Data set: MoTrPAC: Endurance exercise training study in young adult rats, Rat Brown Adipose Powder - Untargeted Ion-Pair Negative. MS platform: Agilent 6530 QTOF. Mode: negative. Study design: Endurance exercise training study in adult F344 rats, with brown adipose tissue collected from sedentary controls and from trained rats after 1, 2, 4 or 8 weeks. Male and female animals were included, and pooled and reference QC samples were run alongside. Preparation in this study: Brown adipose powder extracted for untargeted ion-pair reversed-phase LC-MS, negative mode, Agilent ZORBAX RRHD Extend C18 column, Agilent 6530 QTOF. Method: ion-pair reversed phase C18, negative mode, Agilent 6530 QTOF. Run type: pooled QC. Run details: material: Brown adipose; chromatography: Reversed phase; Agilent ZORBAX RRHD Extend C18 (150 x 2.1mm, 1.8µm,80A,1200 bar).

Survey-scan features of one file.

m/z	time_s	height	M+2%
585.353	961	8.5e5	6
582.378	961	8.1e5	7
1108.716	961	1.4e5	19
670.330	961	5.9e4	-
664.381	961	3.9e4	9
1105.740	961	3.8e4	22
667.355	961	3.0e4	9
508.341	961	1.3e4	-
1193.693	962	3.0e4	23
778.597	964	1.6e5	12
671.333	964	1.8e4	-
860.599	964	1.4e4	14
255.233	965	1.4e6	2
511.473	965	1.5e5	6
340.210	965	5.8e4	3
337.236	965	5.5e4	4
533.455	965	4.8e4	7
755.307	965	2.6e4	9
840.285	966	3.1e4	10
925.263	967	2.3e4	12
1010.240	967	1.7e4	11
1095.217	967	1.2e4	17
331.264	972	1.3e5	4
804.613	972	2.6e4	16
635.502	972	1.2e4	13
281.249	973	1.6e6	2
563.505	973	1.5e5	9
366.226	973	8.0e4	4
585.486	973	6.5e4	9
363.251	973	6.2e4	3
464.315	978	3.4e4	5
269.248	981	1.2e4	-
996.742	983	1.0e4	-
623.350	984	1.1e4	11
307.264	987	5.1e4	3
470.261	987	1.8e4	19
599.368	987	1.3e4	9
269.249	992	2.7e4	-
978.595	993	4.3e4	22
915.599	993	2.3e4	21
741.809	1002	1.3e4	-
614.355	1011	5.0e4	9
551.359	1011	3.3e4	7
636.337	1011	1.1e4	9
283.264	1012	1.6e4	-
640.371	1016	1.0e4	12
450.245	1023	1.1e4	-
283.265	1024	1.4e6	2
567.536	1024	1.1e5	9
368.242	1024	7.4e4	3
365.267	1024	6.5e4	4
589.518	1024	5.2e4	8
951.897	1024	2.6e4	34
985.831	1024	1.0e4	21
309.280	1030	1.5e5	3
391.283	1030	1.2e4	-
982.992	1037	4.3e5	4
980.016	1037	1.6e5	-
923.505	1037	2.1e4	18
297.280	1045	1.0e4	-
